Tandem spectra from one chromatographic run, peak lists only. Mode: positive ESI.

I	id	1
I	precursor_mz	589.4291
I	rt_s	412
163.109 9%
167.081 6%
243.143 6%
257.114 6%
307.083 8%
310.314 8%
336.100 7%
371.246 7%
393.196 8%
393.224 13%
403.210 6%
499.366 6%
587.417 10%
589.429 100%
END

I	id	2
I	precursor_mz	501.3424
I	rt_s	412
121.013 33%
121.996 37%
171.100 41%
184.892 37%
185.889 35%
242.132 38%
277.141 32%
288.167 35%
289.868 33%
298.182 31%
324.199 38%
397.392 37%
499.399 34%
501.338 100%
END

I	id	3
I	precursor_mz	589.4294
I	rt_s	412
107.083 5%
168.923 5%
204.916 5%
265.118 6%
288.755 5%
330.255 5%
382.836 5%
384.208 5%
393.218 8%
401.286 5%
472.894 6%
545.370 5%
580.130 7%
589.427 100%
END

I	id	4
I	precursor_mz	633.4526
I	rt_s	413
164.924 24%
187.079 19%
283.265 24%
284.810 18%
316.824 18%
326.932 33%
551.443 25%
559.874 18%
564.418 22%
594.484 21%
631.096 25%
631.406 33%
631.451 24%
633.451 100%
END

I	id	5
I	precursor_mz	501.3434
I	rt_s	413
133.985 79%
148.082 87%
150.094 100%
166.844 60%
185.893 96%
195.121 83%
197.117 69%
216.907 71%
250.831 77%
345.228 77%
359.141 65%
373.920 65%
446.226 85%
489.206 67%
END

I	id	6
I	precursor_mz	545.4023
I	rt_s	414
132.991 7%
183.886 7%
241.844 7%
273.335 7%
280.102 7%
348.174 7%
381.136 7%
396.258 7%
396.484 6%
399.700 7%
461.362 7%
489.224 9%
505.357 7%
545.402 100%
END

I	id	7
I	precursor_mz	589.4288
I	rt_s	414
226.958 9%
307.889 10%
385.184 9%
432.804 12%
475.321 9%
483.120 10%
511.739 10%
541.432 9%
545.352 10%
551.238 14%
551.430 11%
554.345 11%
572.747 9%
589.431 100%
END

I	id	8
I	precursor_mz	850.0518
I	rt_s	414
173.116 35%
245.941 29%
313.206 35%
348.390 30%
394.857 31%
437.366 29%
509.414 28%
522.379 35%
559.394 32%
676.099 29%
694.008 31%
808.000 100%
808.061 37%
809.027 45%
END

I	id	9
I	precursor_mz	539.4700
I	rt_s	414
110.077 9%
121.065 100%
122.064 9%
133.104 11%
203.954 9%
242.129 76%
243.139 9%
258.181 10%
276.827 11%
279.093 8%
344.751 9%
386.474 8%
501.967 9%
537.366 12%
END

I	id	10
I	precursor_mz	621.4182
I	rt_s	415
84.018 28%
150.096 32%
292.239 29%
293.202 30%
368.372 42%
409.851 41%
410.222 28%
499.361 26%
519.444 28%
528.048 37%
579.435 28%
619.430 30%
619.891 34%
621.409 100%
END

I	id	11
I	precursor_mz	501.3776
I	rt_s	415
94.094 8%
95.093 8%
127.079 7%
172.106 6%
213.061 6%
231.120 6%
276.182 6%
299.011 6%
299.203 8%
334.300 8%
341.172 7%
379.397 7%
445.243 6%
501.372 100%
END

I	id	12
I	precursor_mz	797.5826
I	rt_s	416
203.074 46%
265.174 46%
265.978 35%
278.226 34%
297.254 48%
332.806 47%
352.817 42%
407.264 39%
477.271 35%
501.102 36%
608.782 34%
734.040 37%
795.535 42%
797.579 100%
END

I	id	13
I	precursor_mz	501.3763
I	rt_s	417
97.099 8%
107.048 6%
133.106 6%
195.077 8%
259.048 6%
303.179 6%
322.900 7%
335.247 6%
359.250 7%
378.015 7%
418.417 8%
424.210 7%
499.361 6%
501.374 100%
END

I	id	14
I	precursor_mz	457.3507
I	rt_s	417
194.080 12%
255.074 16%
261.122 13%
312.759 12%
331.261 14%
331.326 13%
344.256 13%
347.161 15%
357.750 16%
362.721 12%
395.288 16%
407.260 18%
455.375 13%
457.347 100%
END

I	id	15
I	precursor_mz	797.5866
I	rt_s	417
136.108 35%
219.176 44%
289.144 39%
372.390 39%
429.287 36%
487.179 38%
512.432 37%
579.813 34%
688.258 36%
733.280 32%
735.713 32%
790.720 32%
795.533 74%
797.582 100%
END

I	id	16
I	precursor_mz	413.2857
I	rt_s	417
113.062 91%
134.095 92%
135.119 94%
149.052 91%
149.110 68%
158.080 77%
192.917 100%
212.103 72%
222.904 66%
257.133 74%
261.218 94%
305.133 66%
353.363 91%
373.905 74%
END

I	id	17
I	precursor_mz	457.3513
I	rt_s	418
140.001 13%
178.973 11%
200.090 8%
220.102 14%
251.045 10%
253.986 8%
262.143 10%
273.950 11%
310.353 11%
376.295 8%
401.337 9%
438.420 8%
455.184 11%
457.348 100%
END

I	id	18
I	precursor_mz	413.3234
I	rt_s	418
105.072 10%
145.151 12%
171.121 12%
185.095 15%
196.176 10%
231.214 11%
265.190 11%
268.190 13%
298.003 10%
362.320 11%
368.147 11%
369.687 10%
410.391 12%
413.323 100%
END

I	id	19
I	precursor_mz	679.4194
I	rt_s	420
133.085 16%
137.101 18%
253.279 14%
280.988 17%
383.141 15%
411.404 15%
416.331 14%
490.792 15%
495.261 32%
511.259 14%
551.316 24%
567.333 16%
677.396 38%
679.427 100%
END

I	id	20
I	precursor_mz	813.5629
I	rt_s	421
184.167 20%
284.234 24%
284.328 18%
304.834 18%
411.274 23%
430.914 18%
432.357 24%
479.334 26%
566.193 17%
590.385 21%
701.927 33%
741.370 26%
771.486 23%
813.560 100%
END

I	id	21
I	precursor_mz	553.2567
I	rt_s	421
117.958 24%
134.019 15%
149.037 17%
158.967 15%
161.097 17%
170.939 16%
191.854 16%
252.216 17%
377.206 14%
441.480 21%
441.509 14%
550.607 14%
551.366 30%
553.258 100%
END

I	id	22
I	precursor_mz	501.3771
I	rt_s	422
157.098 8%
166.094 8%
230.872 7%
231.135 8%
241.306 7%
254.272 7%
288.129 7%
297.169 8%
339.219 8%
396.801 9%
409.243 7%
454.220 9%
499.392 11%
501.375 100%
END

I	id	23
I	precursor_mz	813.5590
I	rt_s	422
152.149 30%
175.125 29%
181.039 24%
227.903 24%
407.268 34%
415.884 23%
448.942 28%
471.808 24%
479.330 31%
561.490 31%
637.104 24%
810.514 26%
812.017 24%
813.560 100%
END

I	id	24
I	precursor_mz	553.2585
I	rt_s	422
115.963 68%
117.961 100%
119.086 77%
168.933 84%
183.948 90%
185.911 85%
190.998 64%
215.033 68%
377.856 80%
411.141 68%
468.223 68%
550.628 96%
551.358 91%
551.408 93%
END

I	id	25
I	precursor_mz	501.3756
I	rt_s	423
117.095 11%
144.988 11%
155.057 11%
177.063 10%
183.148 14%
185.949 10%
198.127 11%
295.076 11%
317.213 11%
418.775 11%
482.306 11%
483.321 11%
499.108 11%
501.375 100%
END

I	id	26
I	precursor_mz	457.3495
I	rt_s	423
102.122 9%
122.108 10%
161.095 10%
193.116 9%
198.873 9%
284.126 8%
307.222 11%
317.355 9%
347.180 8%
425.325 9%
442.195 8%
443.766 8%
449.157 8%
457.350 100%
END

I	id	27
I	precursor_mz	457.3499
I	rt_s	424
69.916 12%
109.102 12%
150.140 11%
181.050 13%
267.799 10%
277.142 11%
293.107 12%
307.205 11%
333.194 12%
376.982 13%
397.245 11%
433.790 13%
455.260 11%
457.346 100%
END

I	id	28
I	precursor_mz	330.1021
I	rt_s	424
64.070 54%
121.089 90%
145.093 75%
146.095 100%
189.080 52%
200.862 58%
208.993 69%
238.193 65%
240.268 58%
242.160 96%
247.047 81%
300.168 83%
327.295 69%
330.107 81%
END

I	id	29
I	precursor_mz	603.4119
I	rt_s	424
121.065 18%
174.152 19%
185.886 19%
211.130 19%
231.199 21%
242.296 26%
333.147 18%
355.183 24%
359.672 27%
388.801 19%
396.389 28%
419.362 20%
601.418 22%
603.412 100%
END

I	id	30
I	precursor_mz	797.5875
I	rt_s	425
90.980 18%
184.892 17%
301.134 18%
327.166 20%
391.916 21%
512.369 17%
548.303 18%
554.678 23%
685.419 23%
685.452 17%
686.734 18%
794.564 17%
795.553 25%
797.578 100%
END

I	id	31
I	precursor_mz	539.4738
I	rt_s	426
95.088 33%
121.064 100%
173.129 32%
179.175 32%
231.871 28%
236.213 28%
242.130 64%
243.124 61%
251.916 30%
256.161 28%
267.167 34%
316.176 29%
369.213 39%
537.391 30%
END

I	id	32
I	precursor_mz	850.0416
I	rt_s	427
114.093 19%
139.148 21%
154.995 18%
175.096 18%
184.108 24%
184.895 20%
185.122 19%
252.884 19%
335.116 21%
339.128 18%
370.204 18%
807.994 100%
809.005 26%
810.991 21%
END

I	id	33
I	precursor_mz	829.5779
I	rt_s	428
159.116 26%
164.141 24%
226.961 26%
243.136 38%
434.823 29%
701.447 33%
716.438 77%
719.612 26%
727.492 25%
754.484 33%
755.498 63%
756.497 100%
757.481 29%
786.590 26%
END

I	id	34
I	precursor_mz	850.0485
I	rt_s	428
185.118 41%
203.094 22%
240.910 25%
289.012 25%
406.730 22%
411.949 23%
479.287 25%
533.353 23%
610.421 25%
675.980 39%
685.421 31%
728.642 23%
808.008 100%
808.989 26%
END

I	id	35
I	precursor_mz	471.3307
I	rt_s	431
135.121 14%
150.140 18%
184.882 14%
190.026 16%
240.034 15%
247.125 13%
287.174 18%
304.147 14%
368.353 12%
371.235 17%
411.299 14%
420.325 13%
431.249 13%
471.331 100%
END

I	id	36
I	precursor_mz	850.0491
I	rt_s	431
122.088 27%
235.950 28%
265.018 25%
282.167 26%
371.960 28%
448.913 35%
455.350 28%
470.051 27%
685.436 42%
685.448 37%
694.428 27%
769.050 25%
808.003 100%
809.019 44%
END

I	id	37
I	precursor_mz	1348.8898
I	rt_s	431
242.919 6%
399.959 6%
403.286 5%
403.709 5%
472.912 6%
636.778 6%
685.437 83%
685.791 6%
686.291 5%
686.437 100%
686.516 7%
687.445 19%
875.519 5%
957.005 5%
END

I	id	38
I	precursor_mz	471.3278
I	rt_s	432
92.894 45%
121.096 57%
163.110 49%
163.160 65%
212.153 57%
231.063 37%
285.252 38%
299.245 39%
373.378 37%
435.450 40%
439.429 42%
452.721 47%
469.395 48%
471.327 100%
END

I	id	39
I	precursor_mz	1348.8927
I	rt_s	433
107.966 4%
184.889 5%
242.002 4%
441.192 4%
443.691 5%
496.271 5%
679.904 4%
685.341 5%
685.432 100%
686.437 40%
686.524 5%
687.452 15%
688.431 5%
896.562 4%
END

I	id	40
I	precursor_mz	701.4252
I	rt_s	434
178.093 44%
210.998 49%
236.979 49%
252.995 45%
282.810 45%
355.079 60%
357.227 49%
556.578 45%
567.312 45%
616.373 71%
645.365 100%
646.362 83%
698.494 53%
701.435 88%
END

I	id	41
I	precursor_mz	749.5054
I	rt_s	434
123.119 29%
171.191 24%
252.185 23%
284.815 21%
288.295 27%
333.166 20%
347.180 24%
354.247 27%
371.254 22%
433.417 22%
526.353 23%
719.495 20%
747.371 22%
749.499 100%
END

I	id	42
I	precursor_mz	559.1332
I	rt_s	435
174.128 16%
200.239 21%
206.109 18%
210.102 17%
227.048 15%
268.996 17%
313.183 19%
355.210 15%
387.112 15%
457.246 15%
510.511 17%
517.342 16%
557.513 22%
559.128 100%
END

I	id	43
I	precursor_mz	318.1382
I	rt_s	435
105.068 9%
114.010 22%
116.019 9%
131.050 9%
131.082 10%
133.102 20%
134.103 10%
141.022 100%
142.027 16%
143.018 20%
151.032 9%
161.099 37%
162.092 16%
163.143 9%
END

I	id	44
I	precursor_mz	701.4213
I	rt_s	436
187.077 57%
199.131 50%
228.953 59%
400.815 58%
543.332 54%
590.290 67%
645.363 100%
646.355 83%
646.384 62%
646.433 49%
657.465 50%
668.118 49%
682.412 47%
699.442 75%
END

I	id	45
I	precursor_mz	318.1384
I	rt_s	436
93.057 26%
114.011 81%
116.006 23%
120.080 28%
129.843 23%
133.100 77%
133.936 29%
141.022 95%
142.024 23%
143.022 100%
144.024 24%
160.126 24%
161.094 42%
178.121 34%
END

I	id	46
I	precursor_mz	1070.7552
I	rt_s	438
191.075 6%
192.131 6%
221.176 35%
222.184 9%
249.170 6%
250.178 40%
251.181 8%
266.173 12%
362.302 9%
406.296 8%
408.315 7%
685.434 100%
686.437 52%
687.445 16%
END

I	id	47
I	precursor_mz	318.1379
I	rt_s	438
56.051 8%
68.069 7%
114.013 23%
116.009 18%
118.060 7%
133.099 15%
141.021 100%
142.025 15%
143.021 22%
144.025 13%
148.115 11%
161.096 30%
178.121 16%
316.264 8%
END

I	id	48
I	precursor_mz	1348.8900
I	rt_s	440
685.435 100%
686.438 56%
687.444 16%
688.438 3%
END

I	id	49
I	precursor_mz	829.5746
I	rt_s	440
243.135 15%
592.426 10%
687.438 14%
716.426 15%
717.443 19%
718.440 17%
726.484 10%
729.503 10%
754.491 28%
755.494 100%
756.510 62%
757.508 26%
811.574 11%
829.567 28%
END

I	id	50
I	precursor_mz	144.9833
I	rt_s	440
47.960 41%
103.957 42%
121.967 100%
131.956 32%
134.949 39%
END

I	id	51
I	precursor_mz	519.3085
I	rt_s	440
243.140 36%
280.078 18%
375.261 17%
377.376 18%
460.315 22%
479.326 19%
482.359 19%
486.481 17%
516.395 38%
516.401 21%
517.369 35%
517.398 51%
517.459 19%
519.305 100%
END

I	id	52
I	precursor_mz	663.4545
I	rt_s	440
251.050 8%
307.112 10%
327.078 41%
383.141 57%
384.145 11%
439.203 79%
440.209 19%
495.264 100%
496.268 45%
497.272 8%
551.328 47%
552.332 19%
607.390 17%
608.394 11%
END

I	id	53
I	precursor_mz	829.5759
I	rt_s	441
117.074 28%
209.967 28%
335.203 29%
390.440 32%
472.336 29%
481.363 34%
685.411 73%
685.452 46%
715.428 47%
716.445 32%
717.436 38%
754.494 29%
755.497 100%
756.511 58%
END

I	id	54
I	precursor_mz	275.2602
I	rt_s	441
98.965 41%
109.102 40%
148.962 48%
155.968 48%
169.091 52%
171.108 26%
185.123 80%
200.101 33%
204.167 39%
223.109 52%
231.108 36%
258.179 35%
260.193 51%
262.149 100%
END

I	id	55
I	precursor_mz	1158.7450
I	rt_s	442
496.295 100%
497.297 38%
498.294 4%
685.433 82%
686.438 41%
687.440 12%
END

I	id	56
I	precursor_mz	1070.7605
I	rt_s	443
110.021 4%
164.108 7%
178.119 6%
220.176 4%
221.174 18%
236.159 10%
250.178 16%
251.178 5%
266.170 11%
267.177 6%
362.299 6%
685.434 100%
686.438 44%
687.440 15%
END

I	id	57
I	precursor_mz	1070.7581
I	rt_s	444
151.097 12%
195.060 11%
206.148 14%
221.173 31%
222.182 16%
236.155 15%
250.180 17%
266.175 25%
406.261 12%
411.302 12%
685.430 100%
686.434 33%
687.433 18%
703.444 13%
END

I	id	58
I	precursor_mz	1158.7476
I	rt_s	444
264.169 14%
322.356 11%
424.935 14%
496.190 13%
496.291 76%
497.298 43%
497.373 18%
498.304 14%
500.424 12%
549.001 12%
685.435 100%
686.433 49%
687.406 18%
687.454 12%
END

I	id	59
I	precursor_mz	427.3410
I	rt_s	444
87.882 71%
147.117 55%
213.098 63%
215.178 57%
262.048 68%
263.155 55%
288.153 83%
293.137 100%
296.000 55%
311.999 68%
340.180 65%
346.131 72%
424.336 58%
425.218 63%
END

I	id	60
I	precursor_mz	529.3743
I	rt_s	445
113.060 12%
169.972 12%
181.071 11%
219.140 11%
225.177 14%
291.898 11%
401.189 11%
459.299 13%
484.375 11%
496.305 14%
526.548 12%
527.275 13%
527.425 17%
529.370 100%
END

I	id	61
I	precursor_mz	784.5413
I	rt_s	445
68.000 18%
105.895 16%
122.098 100%
123.094 30%
124.088 53%
125.066 16%
452.803 26%
455.328 15%
481.253 19%
495.267 30%
551.330 39%
552.323 20%
607.389 15%
685.440 21%
END

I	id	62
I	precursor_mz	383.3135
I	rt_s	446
58.956 76%
119.078 71%
130.069 71%
130.984 66%
142.079 81%
148.115 73%
187.011 100%
211.032 66%
214.131 69%
224.142 71%
289.997 64%
355.663 86%
366.114 64%
381.291 71%
END

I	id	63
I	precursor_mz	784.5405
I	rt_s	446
107.074 14%
121.092 9%
122.097 100%
123.094 19%
124.087 43%
439.210 9%
495.262 16%
551.323 9%
552.323 9%
607.390 11%
608.391 8%
685.434 12%
686.445 9%
699.524 8%
END

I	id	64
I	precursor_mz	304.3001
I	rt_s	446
151.852 40%
171.105 44%
205.917 41%
212.239 100%
230.153 43%
236.134 47%
245.186 40%
246.131 54%
246.189 64%
247.119 52%
247.201 63%
257.101 55%
257.133 60%
269.113 48%
END

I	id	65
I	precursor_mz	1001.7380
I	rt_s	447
338.264 4%
339.287 100%
340.290 19%
439.188 4%
495.259 9%
496.279 8%
551.321 6%
607.394 7%
608.397 6%
663.443 7%
663.464 6%
663.478 4%
685.437 18%
686.445 10%
END

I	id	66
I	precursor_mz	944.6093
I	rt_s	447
226.099 33%
281.132 25%
282.120 24%
282.155 45%
285.196 29%
285.245 32%
439.205 33%
495.267 57%
551.324 100%
552.328 47%
607.389 80%
608.393 29%
663.460 57%
664.452 41%
END

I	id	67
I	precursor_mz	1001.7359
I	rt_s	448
338.119 4%
339.286 100%
340.289 21%
341.283 9%
495.268 5%
551.316 4%
551.324 3%
552.328 4%
607.368 3%
664.443 4%
685.433 28%
686.435 15%
687.446 6%
END

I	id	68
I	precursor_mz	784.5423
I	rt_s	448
81.980 8%
101.063 9%
122.098 100%
123.095 13%
132.987 9%
219.176 7%
296.983 8%
439.200 11%
465.234 7%
481.812 7%
495.263 9%
607.392 17%
685.432 14%
781.500 9%
END

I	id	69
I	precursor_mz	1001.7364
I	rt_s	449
337.102 4%
339.287 100%
340.290 22%
341.264 6%
341.291 6%
342.195 3%
342.272 3%
439.201 4%
495.266 8%
496.267 5%
551.330 5%
607.383 6%
685.434 22%
686.436 10%
END

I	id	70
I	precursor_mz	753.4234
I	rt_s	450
94.065 21%
95.080 20%
136.108 17%
423.259 17%
509.373 19%
685.433 100%
685.497 36%
686.426 55%
687.430 33%
692.383 17%
749.534 42%
750.509 49%
750.552 42%
751.541 28%
END

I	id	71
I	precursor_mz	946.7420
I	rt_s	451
285.114 23%
285.193 33%
439.208 46%
440.201 25%
495.264 100%
496.272 67%
551.323 47%
552.329 24%
553.318 26%
607.391 86%
608.393 50%
663.452 92%
664.445 44%
685.433 38%
END

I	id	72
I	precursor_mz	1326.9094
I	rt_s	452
439.202 16%
440.198 7%
495.169 6%
495.266 70%
496.265 35%
497.267 12%
551.327 80%
552.328 44%
607.388 75%
608.393 25%
609.394 16%
663.451 100%
664.453 44%
665.456 16%
END

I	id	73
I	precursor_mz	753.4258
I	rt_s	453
90.103 27%
94.067 23%
300.116 21%
519.255 35%
523.270 21%
594.215 21%
647.426 38%
685.432 100%
686.440 89%
687.447 44%
692.414 22%
749.488 26%
750.553 22%
751.493 57%
END

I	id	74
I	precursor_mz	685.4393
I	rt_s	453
685.436 100%
END

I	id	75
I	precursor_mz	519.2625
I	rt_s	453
126.061 9%
143.084 8%
252.039 10%
255.206 8%
331.957 9%
352.824 8%
363.171 13%
446.676 8%
476.176 8%
479.264 41%
480.289 10%
482.280 8%
486.353 8%
519.260 100%
END

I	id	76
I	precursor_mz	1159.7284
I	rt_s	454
494.382 3%
495.264 12%
495.367 3%
496.195 3%
497.279 32%
497.394 5%
498.283 12%
499.295 5%
509.212 3%
519.250 6%
685.434 100%
686.435 52%
687.441 22%
688.442 6%
END

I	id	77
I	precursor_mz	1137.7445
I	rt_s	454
401.231 9%
439.207 9%
479.267 100%
480.273 27%
495.263 40%
496.269 16%
551.328 32%
552.329 18%
607.388 31%
608.390 15%
663.451 43%
664.455 16%
685.430 55%
686.440 20%
END

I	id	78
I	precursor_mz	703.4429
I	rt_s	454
167.204 49%
214.120 47%
226.161 61%
228.032 49%
274.158 60%
477.410 62%
506.131 51%
683.468 59%
700.456 48%
700.970 89%
701.404 100%
701.441 49%
701.460 79%
701.480 61%
END

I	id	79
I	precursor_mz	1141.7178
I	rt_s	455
439.203 17%
479.268 100%
480.262 57%
495.266 69%
496.263 50%
497.266 20%
551.324 28%
552.330 42%
607.392 39%
608.391 54%
663.459 34%
664.460 30%
685.432 96%
686.431 59%
END

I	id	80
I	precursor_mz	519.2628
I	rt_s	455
137.131 10%
225.108 9%
251.056 11%
251.136 13%
252.049 8%
284.079 8%
307.113 14%
387.198 7%
479.263 14%
479.278 13%
480.269 11%
504.330 8%
517.363 7%
519.259 100%
END

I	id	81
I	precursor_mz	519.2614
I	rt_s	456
111.078 15%
121.100 15%
174.088 14%
251.039 23%
251.138 16%
281.048 14%
365.170 14%
425.276 14%
479.256 19%
481.327 14%
509.274 15%
517.370 15%
517.428 21%
519.258 100%
END

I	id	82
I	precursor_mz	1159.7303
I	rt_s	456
441.218 8%
442.220 5%
495.257 5%
497.277 31%
498.283 8%
501.404 7%
607.392 4%
609.396 4%
685.278 5%
685.432 100%
686.436 48%
686.549 4%
687.426 9%
688.427 4%
END

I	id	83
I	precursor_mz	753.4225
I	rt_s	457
94.067 33%
310.314 12%
495.265 18%
551.320 12%
616.457 14%
647.416 15%
648.432 12%
663.295 12%
685.295 15%
685.437 100%
686.441 41%
692.410 24%
749.810 17%
750.523 12%
END

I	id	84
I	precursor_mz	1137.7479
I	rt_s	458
439.204 19%
440.208 13%
473.381 19%
495.264 85%
496.265 40%
551.328 61%
552.334 33%
607.390 50%
608.378 25%
663.450 100%
664.456 21%
665.477 14%
685.438 20%
686.448 17%
END

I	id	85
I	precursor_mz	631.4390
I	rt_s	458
184.089 19%
218.228 19%
260.081 20%
289.235 19%
309.113 20%
344.197 24%
356.081 24%
420.247 27%
423.239 20%
441.229 19%
609.420 19%
628.758 22%
628.897 19%
631.443 100%
END

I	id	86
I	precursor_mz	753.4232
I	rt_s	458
175.146 17%
197.125 15%
242.067 16%
345.968 17%
551.305 15%
551.397 17%
578.881 17%
663.441 15%
684.368 16%
685.439 100%
686.434 93%
687.440 24%
692.910 18%
751.476 21%
END

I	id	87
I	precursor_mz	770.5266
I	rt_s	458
62.992 14%
68.035 16%
108.028 15%
108.082 100%
109.077 27%
110.094 13%
314.153 18%
314.663 14%
438.291 13%
447.303 14%
495.262 16%
685.439 53%
686.450 20%
687.451 14%
END

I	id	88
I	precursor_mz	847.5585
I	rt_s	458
151.923 17%
170.087 16%
184.162 16%
185.112 100%
186.100 15%
186.228 16%
187.125 19%
519.260 18%
655.975 18%
685.434 42%
686.430 27%
687.450 27%
693.982 21%
808.001 65%
END

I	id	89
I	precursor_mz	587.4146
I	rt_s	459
134.088 11%
168.000 14%
198.962 9%
243.217 9%
247.213 10%
277.142 11%
306.062 13%
341.301 9%
437.291 9%
460.089 10%
519.265 17%
537.313 10%
545.352 9%
587.414 100%
END

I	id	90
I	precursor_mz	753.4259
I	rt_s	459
94.066 14%
383.276 13%
419.236 13%
535.294 11%
564.054 12%
647.446 17%
685.435 100%
686.436 62%
687.451 26%
691.909 18%
722.373 20%
726.333 11%
750.509 17%
751.545 20%
END

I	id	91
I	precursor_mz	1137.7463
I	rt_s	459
439.199 25%
463.146 17%
473.377 25%
495.266 100%
496.271 43%
551.328 100%
552.329 47%
607.388 76%
608.396 28%
663.448 86%
664.455 35%
665.462 22%
685.437 17%
686.460 19%
END

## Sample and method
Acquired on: maXis
Study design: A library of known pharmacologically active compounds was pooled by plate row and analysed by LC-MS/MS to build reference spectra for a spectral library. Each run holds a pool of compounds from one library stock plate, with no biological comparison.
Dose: 10 µM
Extract: methanol
Run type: standard
Study: NIH Pharmacologically Active Library
